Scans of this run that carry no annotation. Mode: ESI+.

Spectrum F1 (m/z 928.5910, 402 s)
184.073,14
734.564,100
760.573,7
760.605,3
928.596,18

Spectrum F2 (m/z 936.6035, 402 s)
184.074,12
742.573,100
936.600,24

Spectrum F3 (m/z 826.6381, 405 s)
184.075,15
766.579,3
768.581,100
826.631,39

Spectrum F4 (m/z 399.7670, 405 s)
124.999,4
162.946,4
163.014,7
295.193,16
313.210,3
321.209,100
322.211,6
339.223,13
399.769,14

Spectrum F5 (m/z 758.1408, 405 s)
184.073,100
185.077,6

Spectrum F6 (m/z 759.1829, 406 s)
125.000,3
184.073,100
185.076,16

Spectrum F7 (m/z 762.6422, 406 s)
86.098,3
125.000,8
184.073,100
185.076,58
186.078,35
760.146,16

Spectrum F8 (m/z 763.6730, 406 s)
125.000,3
184.074,100
185.076,48
186.078,37
187.080,6
761.140,9

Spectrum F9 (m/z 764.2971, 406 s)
125.000,3
184.073,81
185.076,35
186.078,31
187.082,8
579.536,100
623.502,8
760.598,3

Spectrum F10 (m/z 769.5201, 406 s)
184.074,53
185.076,8
628.533,7
760.585,100
761.588,87
762.588,5

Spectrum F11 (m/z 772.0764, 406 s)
146.982,3
184.073,100
185.077,9
504.347,3
599.502,11
600.500,8
723.494,14
724.500,13
760.581,94
761.586,88
762.601,6
772.078,15

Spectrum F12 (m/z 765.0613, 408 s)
184.073,50
185.077,26
186.079,24
187.083,6
579.536,90
580.537,100
623.508,5
624.512,12
751.533,4
761.600,3
762.586,4

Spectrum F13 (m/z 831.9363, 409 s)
184.074,97
185.077,14
600.499,4
649.522,11
772.554,7
773.507,26
773.588,25
773.617,9
786.612,6
806.564,5
810.601,86
811.602,100
812.605,7
831.940,6

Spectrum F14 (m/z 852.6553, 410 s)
184.074,11
794.603,100
852.653,16

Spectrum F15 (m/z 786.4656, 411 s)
86.098,4
125.000,10
184.073,100
184.850,4
184.963,7
185.069,5
185.169,4
504.343,3
522.355,5
603.533,3
784.079,20

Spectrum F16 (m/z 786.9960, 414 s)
86.098,5
125.001,11
184.074,100
184.852,3
184.964,5
185.074,7
524.372,5
784.080,10

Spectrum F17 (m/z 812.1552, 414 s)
125.001,6
184.075,100
185.077,27
186.079,5
808.993,4

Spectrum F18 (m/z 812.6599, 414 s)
125.001,6
184.074,100
185.077,50
186.078,23
810.003,15

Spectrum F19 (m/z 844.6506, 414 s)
184.074,13
786.600,100
844.651,18

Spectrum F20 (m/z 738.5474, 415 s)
269.223,1
280.294,1
293.280,2
361.271,37
378.276,20
452.309,2
484.281,3
597.487,1
597.528,11
597.577,1
720.528,2
738.541,100

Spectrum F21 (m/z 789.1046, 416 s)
125.000,5
184.073,100
185.076,33
186.077,15
786.078,3

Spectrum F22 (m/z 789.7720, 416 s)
125.000,4
184.073,100
185.076,50
186.078,37
187.080,5
787.071,10

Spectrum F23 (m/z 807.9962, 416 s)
184.073,65
185.076,7
625.514,11
749.509,14
786.598,82
787.601,100
788.602,40

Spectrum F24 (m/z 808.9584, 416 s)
146.981,11
184.073,88
185.076,6
465.238,3
603.531,23
625.514,81
626.520,6
749.505,100
750.518,8
786.598,29
787.605,47
788.604,42
789.607,20
805.986,3

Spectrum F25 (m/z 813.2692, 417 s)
125.000,3
184.073,100
185.076,25
186.077,13
811.008,3

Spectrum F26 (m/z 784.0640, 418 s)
184.073,100
185.075,6

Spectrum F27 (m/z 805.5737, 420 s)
184.072,8
185.078,2
502.329,11
506.358,8
603.539,5
622.553,2
663.436,2
746.463,2
747.598,3
765.462,2
786.602,6
787.588,2
802.995,1
805.570,100

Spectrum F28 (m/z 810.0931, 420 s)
125.000,3
184.073,100
807.999,5
808.583,3

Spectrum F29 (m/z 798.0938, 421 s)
184.074,100
185.077,6
625.517,5
749.507,6
786.598,37
787.602,33

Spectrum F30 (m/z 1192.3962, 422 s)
184.074,23
768.588,7
786.593,100
787.604,41
787.637,9
788.598,16
788.625,8
808.588,70
809.581,27
810.599,47
811.592,10
811.618,8
812.612,11
813.614,8

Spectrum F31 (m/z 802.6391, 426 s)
184.074,26
744.589,100
775.606,5
802.627,92

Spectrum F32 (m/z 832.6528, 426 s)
184.074,16
649.513,14
773.506,16
774.597,100

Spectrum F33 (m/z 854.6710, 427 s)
184.074,13
796.619,100
854.661,19

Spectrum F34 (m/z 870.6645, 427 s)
184.074,11
812.612,100
870.664,14

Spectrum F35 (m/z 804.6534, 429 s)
184.074,15
746.604,100
804.650,15

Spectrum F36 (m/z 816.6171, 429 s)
184.073,9
185.076,3
186.078,2
633.520,2
757.509,11
758.566,21
816.614,100

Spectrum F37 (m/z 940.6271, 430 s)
184.074,10
746.604,100
940.630,30

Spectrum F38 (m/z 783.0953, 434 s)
184.073,100
185.075,7
598.540,9
598.564,8
599.557,49
600.568,13
722.543,30
723.548,64
724.492,9
724.550,32
759.630,8
762.605,15
763.609,8
783.085,19

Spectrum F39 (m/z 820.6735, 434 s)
184.074,18
762.598,100

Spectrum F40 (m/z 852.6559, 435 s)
184.073,13
794.605,100
852.650,24

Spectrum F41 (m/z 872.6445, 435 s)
184.073,19
813.617,12
814.619,100
872.655,97

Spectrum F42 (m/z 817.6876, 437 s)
184.074,24
758.531,4
759.634,100

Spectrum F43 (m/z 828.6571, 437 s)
184.073,17
770.604,100
828.647,45

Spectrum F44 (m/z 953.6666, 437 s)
184.074,15
759.634,100
953.664,26

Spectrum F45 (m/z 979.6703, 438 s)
184.073,14
785.651,100
979.679,23

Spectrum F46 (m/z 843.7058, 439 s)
184.073,20
785.652,100
843.699,19

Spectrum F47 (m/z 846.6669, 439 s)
184.074,12
788.613,100
846.659,18

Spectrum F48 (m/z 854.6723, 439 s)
184.073,12
796.620,100
854.672,15

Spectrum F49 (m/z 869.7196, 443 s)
184.074,19
811.666,100
869.718,14

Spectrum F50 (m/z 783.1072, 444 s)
184.073,100
185.077,8
781.051,3

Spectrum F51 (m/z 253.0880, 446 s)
59.063,39
116.968,70
134.979,6
195.037,100
253.090,9

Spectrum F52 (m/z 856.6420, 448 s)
184.073,15
796.635,4
798.631,57
856.640,100

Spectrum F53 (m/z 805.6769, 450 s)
184.074,25
362.275,1
622.487,1
622.602,1
664.567,1
746.477,1
746.606,1
747.612,7
773.651,1
788.622,1
795.640,2
796.646,1
799.662,1
805.673,100

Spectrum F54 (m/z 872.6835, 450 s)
184.074,11
814.630,100
872.674,25

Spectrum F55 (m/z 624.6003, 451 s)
59.063,24
237.083,3
264.271,1
327.268,1
338.285,2
431.115,1
463.366,2
463.387,1
548.539,4
566.542,1
589.511,6
606.578,2
622.604,2
624.601,100

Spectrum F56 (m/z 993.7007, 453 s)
184.072,12
799.662,100
993.698,22

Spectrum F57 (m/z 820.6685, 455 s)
184.073,16
761.545,14
762.596,100

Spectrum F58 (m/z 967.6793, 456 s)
184.073,16
773.649,100
967.682,27

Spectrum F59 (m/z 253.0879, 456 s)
59.063,43
116.969,69
134.979,6
195.037,100
253.090,11

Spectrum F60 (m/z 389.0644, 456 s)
116.968,27
134.978,4
195.037,100
371.056,20
389.065,7

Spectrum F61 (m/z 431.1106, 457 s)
116.969,15
134.979,4
195.035,56
237.082,100
431.114,10

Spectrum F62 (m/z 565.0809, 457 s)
116.968,3
195.036,25
268.951,3
311.000,4
329.007,14
371.055,100
565.085,8

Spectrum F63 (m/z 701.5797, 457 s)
59.063,100
184.071,37
184.083,7
311.253,39
311.274,11
339.286,51
575.497,48
581.529,24
586.563,19
603.524,37
616.472,15
616.507,22
666.441,16

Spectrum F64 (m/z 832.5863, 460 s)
184.073,17
649.518,10
773.517,10
773.632,3
774.633,100
832.579,99

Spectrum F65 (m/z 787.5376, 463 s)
125.000,6
184.073,100
769.655,15
785.140,10

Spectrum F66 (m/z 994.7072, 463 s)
184.073,11
332.332,3
799.667,11
800.664,82
934.584,4
934.637,23
994.709,100

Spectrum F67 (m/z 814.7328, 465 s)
86.098,3
125.001,8
184.074,100
184.964,7
185.077,37
796.676,22
812.079,12

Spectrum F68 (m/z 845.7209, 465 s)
184.074,21
787.664,100
845.720,14

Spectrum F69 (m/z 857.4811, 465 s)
184.073,17
195.036,25
787.658,4
799.660,100
857.480,49

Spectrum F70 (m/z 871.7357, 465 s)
184.074,18
813.680,100
871.735,13

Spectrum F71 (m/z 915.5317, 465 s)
59.062,3
184.077,3
195.037,8
253.089,34
721.507,100
813.673,7
835.688,3
836.676,4
915.540,7

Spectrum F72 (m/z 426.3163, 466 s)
86.097,1
118.919,2
162.947,21
166.053,1
180.954,2
222.020,5
264.269,17
294.196,1
374.384,2
390.376,1
402.323,1
404.314,3
417.315,22
426.319,100

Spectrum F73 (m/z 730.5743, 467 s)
294.311,2
307.296,2
339.286,46
392.291,23
462.292,2
589.530,2
589.555,10
728.245,1
730.570,100

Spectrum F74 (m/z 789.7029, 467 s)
184.074,100
185.077,36
186.078,14
771.661,7
787.139,5

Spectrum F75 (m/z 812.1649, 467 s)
184.073,100
626.576,22
627.594,14
652.598,12
750.574,33
751.574,19
752.587,19
776.598,20
777.597,19
787.668,59
788.668,54
809.644,96
810.654,77
812.173,13

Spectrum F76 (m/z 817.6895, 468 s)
184.073,100
185.077,24
186.078,14
187.079,3
759.568,84
759.625,7
782.637,4
799.674,3
809.643,3
813.658,4
813.682,6
813.708,4

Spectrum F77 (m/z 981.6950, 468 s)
184.074,15
787.667,100
981.692,20

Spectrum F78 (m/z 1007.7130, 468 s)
184.073,13
813.682,100
1007.710,21

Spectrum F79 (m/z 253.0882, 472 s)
59.063,40
116.969,72
134.979,6
195.037,100
253.092,11

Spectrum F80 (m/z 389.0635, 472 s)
116.968,28
134.978,4
195.037,100
371.054,20
389.064,6

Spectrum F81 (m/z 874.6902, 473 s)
184.074,32
815.584,3
815.689,4
816.653,100

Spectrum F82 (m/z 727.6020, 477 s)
59.063,19
295.194,11
313.263,7
313.279,4
551.489,8
607.457,25
607.502,5
667.480,85
727.596,100

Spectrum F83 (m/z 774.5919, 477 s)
184.073,53
185.075,3
633.580,100
756.650,4
772.157,4

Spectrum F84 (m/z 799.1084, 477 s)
184.073,34
217.018,61
393.040,4
411.047,100
587.056,9
605.077,32
799.099,24

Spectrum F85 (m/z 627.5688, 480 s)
59.063,100
238.999,10
239.238,10
257.257,11
313.272,75
327.254,15
328.252,15
339.288,75
356.278,16
465.403,16
466.390,70
522.462,17
577.518,66
609.608,31

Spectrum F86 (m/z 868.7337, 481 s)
184.073,59
185.079,5
792.666,4
808.672,7
808.708,8
810.601,100

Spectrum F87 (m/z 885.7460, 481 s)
184.073,14
766.600,6
825.669,44
827.690,100
885.744,12

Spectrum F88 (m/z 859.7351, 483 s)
184.073,19
801.680,100
859.722,19

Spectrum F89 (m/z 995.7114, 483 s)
184.073,14
801.682,100
995.712,23

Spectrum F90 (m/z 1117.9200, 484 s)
820.657,100
821.156,24
1117.915,21

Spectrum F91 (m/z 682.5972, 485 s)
88.076,24
280.264,3
339.292,15
369.353,3
383.295,2
497.257,5
603.533,9
609.396,14
646.607,6
664.643,6
665.435,9
665.464,14
665.489,5
682.603,100

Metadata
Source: Homo sapiens
This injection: clinical group: bipolar disorder (type I); material: fasted plasma; method: positive mode QTOF
Data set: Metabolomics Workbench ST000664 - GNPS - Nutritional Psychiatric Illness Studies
